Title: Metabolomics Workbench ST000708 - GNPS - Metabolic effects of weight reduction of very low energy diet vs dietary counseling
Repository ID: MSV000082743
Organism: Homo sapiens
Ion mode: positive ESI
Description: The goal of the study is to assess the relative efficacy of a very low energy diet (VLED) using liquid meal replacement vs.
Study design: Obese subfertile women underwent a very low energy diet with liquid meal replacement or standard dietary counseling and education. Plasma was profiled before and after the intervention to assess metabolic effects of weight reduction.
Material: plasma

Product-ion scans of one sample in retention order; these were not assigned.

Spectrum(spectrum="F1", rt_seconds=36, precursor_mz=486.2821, m_z=[486.2835,469.3576,415.3199,387.1806,105.0773,100.1220,100.1106,83.0869,83.0815,55.0567], h=[999,51,42,15,21,40,147,28,14,19])

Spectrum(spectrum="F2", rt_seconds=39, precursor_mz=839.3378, m_z=[839.3420,464.3661,463.3649,453.1643,425.1405], h=[200,84,77,999,132])

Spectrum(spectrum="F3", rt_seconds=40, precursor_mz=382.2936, m_z=[382.2917,365.3024,365.2701,347.2550,346.0194,329.2456,322.0076,319.2639,305.2506,302.0387,301.2510,284.0344,283.2464,280.2695,269.2530,258.0375,253.2124,242.0045,235.2013,231.1333,219.1633,213.1590,207.2177,203.1379,203.1138,197.1576,196.0454,195.1246], h=[999,58,213,577,864,444,145,163,71,141,176,51,68,51,50,98,73,47,78,46,60,44,131,72,58,57,57,42])

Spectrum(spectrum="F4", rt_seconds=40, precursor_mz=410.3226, m_z=[393.3167,393.2910,393.2706,393.2423,375.2868,375.2421,374.2630,357.2777,339.2844,339.2661,329.2841,311.2734,277.2167,247.1697,245.2263,221.1507,217.2014,215.1847,215.1730,207.1310,201.1192,189.1605,159.1224,157.1121,149.1308,135.1140,133.1034,109.0999], h=[53,84,63,49,255,55,27,999,26,52,38,37,24,50,22,26,36,44,26,23,20,24,29,18,15,29,31,18])

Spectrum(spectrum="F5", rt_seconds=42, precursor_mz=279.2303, m_z=[279.2320,262.1603,261.2165,243.2087,237.1688,219.0890,219.0529,209.1511,205.0849,201.0449,191.1409,187.1494,177.0445,173.1318,173.0497,171.0338,159.0320,158.9959,151.1455,149.0223,123.1164,121.0253,109.1016,98.9752,95.0848,81.0702,67.0559,54.9874], h=[303,13,17,16,13,189,121,26,63,396,14,13,14,13,40,22,615,347,13,617,23,27,16,999,42,50,28,22])

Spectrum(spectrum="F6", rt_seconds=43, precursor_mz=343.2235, m_z=[343.2228,326.2329,326.2057,326.1551,325.2407,325.2148,325.2004,293.2430,284.1660,284.1375,283.0571,283.0132,282.9876,282.9695,280.1979,276.1573,266.9957,258.1563,241.9914,240.9787,240.2306,225.1151,163.0747,147.1193,119.0513,105.0322,95.0874,91.0554], h=[999,17,88,57,40,128,56,22,27,21,54,27,37,82,41,29,21,46,90,25,414,38,67,40,34,23,26,21])

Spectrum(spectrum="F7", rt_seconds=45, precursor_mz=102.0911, m_z=[102.0929,74.0983,60.0832,60.0473,58.0665], h=[609,11,69,999,13])

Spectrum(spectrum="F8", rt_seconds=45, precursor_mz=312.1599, m_z=[312.1552,295.2415,295.2135,295.1699,277.2491,277.2169,277.1986,277.1105,252.1211,227.1042,227.0698,226.1485,211.1121,199.0762,197.0607,185.1382,169.0630,164.1113,161.0481,144.0640,141.0700,139.0887,138.0906,131.0481,115.0530,112.0756,103.0554,69.0730], h=[999,30,90,40,19,72,29,19,37,17,684,17,42,156,143,32,415,67,22,56,333,31,31,119,98,130,59,46])

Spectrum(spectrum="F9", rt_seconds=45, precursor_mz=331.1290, m_z=[331.1298,314.1443,314.1260,313.1884,287.0544,269.0399,254.9996,254.9858,252.9971,251.0409,225.0758,225.0556,207.0531,206.0843,181.0569,181.0227,176.9898,175.0134,174.9914,150.0255,149.0237,112.8981,98.9844,92.0718,92.0632,91.0542,83.0533,80.9770], h=[999,285,60,36,215,138,87,76,216,65,51,68,108,114,46,76,299,506,63,110,187,58,692,44,44,158,37,45])

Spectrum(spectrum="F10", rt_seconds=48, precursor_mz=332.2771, m_z=[315.3154,315.2352,315.1826,315.1197,297.2325,297.1960,291.1898,281.0483,251.1976,251.1651,248.9911,223.0661,207.0458,207.0295,191.1775,153.1285,149.0600,135.1181,121.0988,119.0844,109.0991,107.0875,107.0768,105.0339,98.9819,97.0637,95.0844,83.0844], h=[54,54,54,491,104,156,86,68,48,80,64,239,58,172,999,276,838,430,143,128,79,134,89,148,45,119,101,60])

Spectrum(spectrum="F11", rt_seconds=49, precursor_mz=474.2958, m_z=[474.2997,457.3411,457.2769,457.2310,456.3501,439.3403,421.3271,414.1914,414.1268,413.9760,394.3882,387.1957,357.1765,353.9987,331.1172,292.1805,279.2327,231.0761,229.1470,229.1363,211.1320,129.0496,111.0498,88.1128,88.0768,83.0885,59.0686], h=[999,19,342,64,77,28,18,27,36,27,18,26,25,25,33,15,50,14,14,7,11,5,47,296,27,8,23])

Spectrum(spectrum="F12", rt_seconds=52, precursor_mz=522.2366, m_z=[522.2349,505.2141,466.1748,449.1481,393.0848,337.0206,260.9953,147.1136,119.0512,105.0697], h=[173,105,30,999,407,111,48,11,12,10])

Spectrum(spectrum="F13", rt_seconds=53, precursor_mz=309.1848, m_z=[309.1841,291.2286,249.1799,249.0512,248.9710,245.1043,244.0845,230.0955,226.1597,225.1721,224.1778,222.0832,219.1471,208.0634,205.1541,200.1432,196.1488,188.9612,187.1707,175.1312,155.1189,145.0516,137.0746,127.0838,117.0935,107.0863,69.0731,59.0551], h=[999,117,84,42,21,87,21,30,90,10,10,40,30,19,38,38,9,27,27,35,33,67,16,13,22,28,17,20])

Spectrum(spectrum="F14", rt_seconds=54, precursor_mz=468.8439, m_z=[468.8430,452.1682,390.8500,184.0773], h=[999,113,140,233])

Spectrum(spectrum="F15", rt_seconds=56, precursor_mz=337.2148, m_z=[337.2161,319.1909,302.2127,277.1743,277.0309,277.0051,254.1402,250.2134,236.1341,216.9809,216.9499,170.0676,166.0787,161.0927,152.0564,152.0404,151.1128,127.0845,125.0301,121.1171,96.9244,95.0851], h=[999,44,127,41,16,41,65,15,25,29,172,13,25,25,12,18,42,11,27,16,19,19])

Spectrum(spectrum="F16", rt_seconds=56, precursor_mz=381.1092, m_z=[381.1087,345.2804,337.0088,336.9452,324.9115,321.1600,321.1349,321.0672,321.0331,321.0211,320.9648,294.1781,276.9929,260.9662,260.9495,259.0293,240.9795,239.1385,239.1274,233.0028,214.9917,200.9704,172.9434,154.9306,127.0821,121.1078,102.9729,98.9834], h=[999,13,26,43,21,29,74,25,19,23,19,18,41,44,70,17,16,18,11,11,44,30,127,58,13,12,14,17])

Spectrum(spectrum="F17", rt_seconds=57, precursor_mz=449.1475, m_z=[449.1463,431.9249,431.3595,431.3404,413.3847,413.3321,403.3544,393.1164,393.0851,388.9915,388.8634,343.2665,337.0596,337.0228,329.1997,328.8771,261.0101,260.9854,241.1970,175.0158,163.0189,151.0096,141.0746,133.1189,83.0497], h=[801,10,78,181,18,30,61,43,999,23,29,22,14,466,16,16,28,39,36,31,15,11,14,10,29])

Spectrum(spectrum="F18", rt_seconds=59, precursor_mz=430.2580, m_z=[413.2641,369.9947,350.3282,333.3309,333.3120,333.2867,305.1627,211.0988,88.1125,88.0772], h=[22,21,182,125,99,56,19,47,999,41])

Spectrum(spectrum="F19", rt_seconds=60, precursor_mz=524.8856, m_z=[524.8893,516.3287,480.9370,465.2455,462.3578,452.1648,445.2889,420.9678,414.9285,332.1240,322.9225,322.9062,320.9181,318.9360,210.9518,208.9522,204.9788,202.9706,166.9987,98.9848,93.0088,76.9968,75.0016], h=[999,40,39,29,28,16,28,45,36,16,107,32,286,31,88,62,66,13,71,72,31,8,57])

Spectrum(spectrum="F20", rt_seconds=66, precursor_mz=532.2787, m_z=[532.2776,530.5765,515.3618,515.3341,497.4246,476.2354,473.2378,473.2063,472.2809,403.2340,282.2440,244.1598,162.9586,104.1065,86.0959], h=[999,7,31,10,8,5,20,215,22,15,6,5,13,34,7])

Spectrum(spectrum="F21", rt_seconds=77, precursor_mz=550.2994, m_z=[550.2966,542.3364,533.2877,533.2521,533.2245,507.2385,491.3004,491.2745,491.2564,490.2259,483.2445,447.2735,447.2526,367.2972,319.1884,311.2485,265.1072,216.9787,185.0730,184.0812,161.0148,119.0824,104.1218,104.1043], h=[113,224,74,999,296,289,213,766,867,213,70,136,271,123,286,57,313,189,87,261,386,544,131,114])

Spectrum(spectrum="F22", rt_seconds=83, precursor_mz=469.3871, m_z=[469.3911,451.3771,433.3696,415.3599,409.1822,405.3690,397.3443,391.3637,367.3584,349.3717,349.3432,349.1830,349.1591,335.3204,331.3321,309.2475,291.2295,281.2282,275.2307,263.2361,245.2274,189.1683,167.1436,153.1246,149.1282,133.1075,121.1104,97.0997], h=[999,151,807,708,74,50,71,59,145,34,93,29,142,29,38,53,186,33,34,65,39,30,29,29,30,46,30,41])

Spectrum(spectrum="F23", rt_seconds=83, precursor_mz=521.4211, m_z=[519.6954,503.3321,444.2616,338.2768,258.1087,185.0750,184.0728,124.9991,105.1099,104.1069,86.0961], h=[24,584,30,40,25,300,999,56,64,221,43])

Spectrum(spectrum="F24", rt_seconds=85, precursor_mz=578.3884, m_z=[578.3892,561.3990,561.2795,561.2607,543.3952,538.2947,520.3401,518.6812,518.3186,516.2234,502.3266,498.4163,496.4178,479.4058,462.2899,459.2400,457.2267,457.1921,455.1948,451.1505,337.2793,313.2717,184.0721,146.9824,104.1062], h=[433,15,22,24,22,15,999,11,220,16,58,19,19,21,17,38,14,11,14,29,21,13,115,14,38])

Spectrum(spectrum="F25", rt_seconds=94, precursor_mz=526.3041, m_z=[518.3343,483.2343,478.3260,475.2425,466.1525,459.2531,203.0063,185.0800,104.1053], h=[690,999,221,330,218,325,216,69,773])

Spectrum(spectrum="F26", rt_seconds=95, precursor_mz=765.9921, m_z=[765.9895,534.2918,519.3306,518.3221,516.6808,459.2509,415.2126,104.1098], h=[242,12,72,999,26,258,11,37])

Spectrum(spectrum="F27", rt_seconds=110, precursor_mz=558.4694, m_z=[558.4615,541.4545,523.4376,505.4507,505.4189,487.4172,485.2816,469.4060,417.2987,395.4061,377.3864,317.2684,299.2571,281.2459,263.2332,253.2492,245.2426,245.2225,235.2402,225.1839,221.1852,207.1733,189.1638,179.1832,175.1415,169.1221,111.0443,109.1018], h=[999,289,661,67,291,63,29,39,38,41,36,399,217,705,171,49,30,68,33,82,31,31,45,38,45,34,31,29])

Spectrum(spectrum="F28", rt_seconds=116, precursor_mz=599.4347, m_z=[581.4673,581.3623,581.2741,581.2499,581.2230,564.4487,539.3431,539.3214,539.2384,526.2936,512.3625,492.3446,470.2350,470.2165,459.2970,459.2563,458.7538,436.2486,435.1749,364.1878,346.1624,337.2030,321.2609,319.1950,219.1718,184.0741,163.1105,104.1064], h=[16,27,22,13,18,13,24,15,37,38,40,27,32,22,12,14,12,67,19,21,12,26,25,999,44,38,31,47])

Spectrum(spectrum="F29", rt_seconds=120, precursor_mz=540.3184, m_z=[540.3117,533.3351,532.3740,532.3348,523.4382,505.4240,489.2382,488.7911,487.4182,482.3701,482.3438,480.1787,480.1694,469.4058,463.4484,459.4182,436.1911,419.9479,391.3559,383.9666,327.2086,279.2308,262.0789,261.1748,227.1763,203.0162,123.1139,104.1061], h=[354,58,57,128,995,999,147,37,373,55,109,61,61,90,18,107,35,113,66,33,45,83,27,54,38,95,28,179])

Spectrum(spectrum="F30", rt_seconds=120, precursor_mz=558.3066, m_z=[558.3111,543.8580,541.4365,541.3944,540.3211,532.3506,532.3310,523.4376,505.4442,505.4240,505.4055,498.1534,492.2748,487.4269,475.0159,473.2476,469.4215,469.3832,385.3064,317.2678,281.2513,263.2432,261.2038,225.1802,207.1724,197.1893,189.1682,104.1052], h=[763,92,494,92,999,178,91,923,289,629,133,88,132,109,86,143,150,64,78,106,88,134,282,128,190,111,68,324])

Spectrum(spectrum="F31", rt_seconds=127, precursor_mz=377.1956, m_z=[377.1976,321.0279,319.1946,317.2370,317.1754,317.0250,317.0183,295.2254,295.1929,274.9791,256.9664,247.1739,223.0501,214.9532,147.1218,147.0217,98.9719], h=[999,174,30,40,10,40,51,68,384,38,587,27,89,25,21,14,11])

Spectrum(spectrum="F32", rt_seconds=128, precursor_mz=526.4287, m_z=[526.4249,524.7427,524.6707,509.4041,509.1849,508.4201,508.3653,473.4167,466.3365,466.1838,465.4223,445.4104,327.2035,315.2884,271.2607,221.1420,219.1781,186.0763,185.0752,184.0721,177.1134,163.1124,133.0860,127.0050,126.0026,125.0009,89.0590,87.0997], h=[999,11,11,356,31,11,101,27,36,10,10,10,93,36,24,9,16,218,290,781,18,17,44,25,12,37,31,12])

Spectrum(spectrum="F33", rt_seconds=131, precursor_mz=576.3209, m_z=[576.3202,559.4728,559.3842,558.4633,544.3954,541.4863,541.4615,540.4492,535.3281,531.2709,516.3463,475.3222,462.3826,462.3574,456.1816,456.1594,455.1982,454.1916,442.3770,412.1862,412.1664,404.3601,397.2079,396.1067,392.3698,390.3468,320.2801,88.1124], h=[999,40,10,153,18,13,13,49,10,30,19,17,12,27,17,12,11,13,14,15,17,18,14,12,12,22,11,201])

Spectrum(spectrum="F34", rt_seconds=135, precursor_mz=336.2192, m_z=[299.0098,295.1952,294.1581,268.2787,268.2675,235.1322,150.0373,127.0861], h=[33,999,33,78,23,15,23,21])

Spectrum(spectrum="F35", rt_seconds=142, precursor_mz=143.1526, m_z=[143.1543,125.1062,125.0620,102.0924,101.1071,101.0749,101.0091,97.0665,84.0833,60.0527,60.0459,59.0619,58.0677], h=[999,10,15,222,211,32,14,14,97,32,105,154,7])

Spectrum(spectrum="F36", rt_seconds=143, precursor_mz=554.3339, m_z=[546.3578,537.1904,502.7715,494.1809,494.1499,487.2887,377.0986,104.1108,104.1021], h=[252,416,242,999,240,793,70,110,37])

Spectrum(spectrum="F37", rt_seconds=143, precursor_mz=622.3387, m_z=[622.3372,604.4237,587.4581,562.4172,562.3223,562.2922,506.2928,503.2644,503.2360,459.2131,447.2241,447.2028,184.0734,162.9473,104.1055,86.0952], h=[999,6,6,17,103,8,73,10,26,57,17,12,144,14,35,6])

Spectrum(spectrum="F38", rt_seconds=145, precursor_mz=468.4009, m_z=[468.3978,451.4478,451.3771,451.3514,433.4220,433.3685,415.3599,405.4032,405.3703,405.3444,397.3406,391.3618,387.3580,367.2705,348.2258,345.2657,333.2703,331.2558,321.2825,307.2514,307.2317,283.1788,281.2428,245.2264,151.1570,133.1008,95.0835,83.0903], h=[348,63,380,61,62,999,702,120,840,45,104,59,58,57,42,41,54,27,27,91,26,87,50,46,73,26,29,27])

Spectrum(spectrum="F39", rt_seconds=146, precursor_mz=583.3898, m_z=[583.3865,566.4480,525.3738,524.3842,524.3667,507.3607,479.2365,442.2660,441.7713,441.7505,421.1945,390.2126,273.1300,219.1727,203.1460,185.0781,184.0691,163.1134,104.1080], h=[587,13,387,20,42,35,34,151,41,17,14,12,13,999,46,11,30,19,21])

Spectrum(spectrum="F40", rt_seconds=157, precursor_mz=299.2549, m_z=[282.2808,281.2466,265.2737,265.2534,263.2466,263.2305,257.1089,247.2393,243.0909,243.0655,226.1924,219.2154,215.1040,198.1159,197.1238,187.0000,153.0111,149.1296,135.1136,130.9572,130.9374,125.0890,107.0881,97.1085,96.9496,95.0876,69.0679,55.0541], h=[999,109,90,45,33,33,33,146,43,227,31,41,40,48,39,585,58,34,72,55,356,31,43,54,44,50,49,33])

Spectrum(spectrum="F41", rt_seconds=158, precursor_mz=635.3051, m_z=[575.2375,421.2059,355.2129,184.0788,184.0644], h=[88,563,999,50,198])

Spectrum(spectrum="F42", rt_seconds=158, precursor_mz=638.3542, m_z=[636.2712,582.2464,581.2426,526.1837,525.1819,470.1192,469.1179,394.0902,393.0877,338.0278,337.0230], h=[17,999,174,291,101,61,31,54,64,43,78])

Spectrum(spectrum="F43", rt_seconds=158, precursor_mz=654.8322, m_z=[654.8339,638.3094,637.3057,582.2467,581.2421,526.1848,525.1799,470.1190,469.1145,394.0907,393.0862,337.0230], h=[12,999,665,346,351,76,106,11,19,12,34,39])

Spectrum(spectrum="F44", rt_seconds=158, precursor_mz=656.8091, m_z=[656.8025,654.3292,648.2974,640.3817,640.3134,639.3094,638.3213,638.2963,637.3055,584.2944,584.2541,583.2478,582.2440,581.2648,581.2426,579.3882,528.1986,527.2029,527.1782,526.1785,525.1793,469.1117,393.0805,339.0309,338.0322,337.0362], h=[97,96,50,10,300,669,53,15,999,24,95,286,105,89,210,14,14,20,64,50,107,16,20,11,13,21])

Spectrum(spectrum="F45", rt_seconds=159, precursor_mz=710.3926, m_z=[710.3917,650.4170,650.3781,638.3036,637.3044,606.1651,581.2798,581.2439,581.2234,525.1939,429.2526,337.0271,295.2286,295.2007,184.0683,74.0971,73.0798], h=[999,16,9,16,329,15,62,107,39,41,30,6,5,8,13,98,7])

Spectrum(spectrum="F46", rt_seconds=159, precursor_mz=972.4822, m_z=[972.4786,655.3386,654.3306,638.3105,637.3051,582.2449,581.2412,525.1786], h=[171,20,252,71,999,11,174,25])

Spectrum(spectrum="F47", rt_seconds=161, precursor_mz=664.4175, m_z=[664.4207,662.3120,637.2955,581.2478,554.2497,542.1876,525.1902,525.1721,469.1007,346.3253,344.3119,184.0726,124.9963], h=[999,7,60,65,7,6,18,12,6,6,10,222,6])

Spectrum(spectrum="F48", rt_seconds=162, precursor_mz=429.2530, m_z=[429.2516,383.3264,369.2273,351.2248,313.2109,313.1999,309.2092,295.1929,191.0265,131.0015], h=[799,33,165,20,11,16,156,999,13,12])

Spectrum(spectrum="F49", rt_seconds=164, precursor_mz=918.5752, m_z=[918.5757,900.5563,882.5735,858.5038,858.3818,798.4811,724.4313,659.2907,637.3823,637.3067,588.2291,581.2383,525.1776,393.0832,282.2784,184.0755], h=[890,30,14,13,10,152,15,38,26,999,11,300,63,11,30,15])

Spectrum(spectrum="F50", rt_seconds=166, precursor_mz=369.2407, m_z=[369.2394,352.2504,352.2167,352.1905,352.1230,351.2217,334.2553,327.2043,310.1763,309.2101,308.9783,295.2190,295.1953,284.1832,281.1884,279.0081,268.1353,268.1261,267.1300,264.9223,257.2166,221.0070,197.1292,155.0829,147.1183,127.0883,101.0619,88.1130], h=[999,18,12,10,8,42,10,15,8,53,18,26,288,7,9,15,8,11,7,7,7,10,13,20,24,9,12,18])

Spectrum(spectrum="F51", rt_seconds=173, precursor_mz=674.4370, m_z=[674.4370,656.4001,615.3803,614.4531,614.4219,614.3940,614.3574,614.1598,601.3993,596.3839,554.2757,545.3170,427.2786,415.1875,323.1748,267.1239,184.0730], h=[999,15,10,19,78,10,19,72,19,19,9,9,16,8,7,16,164])
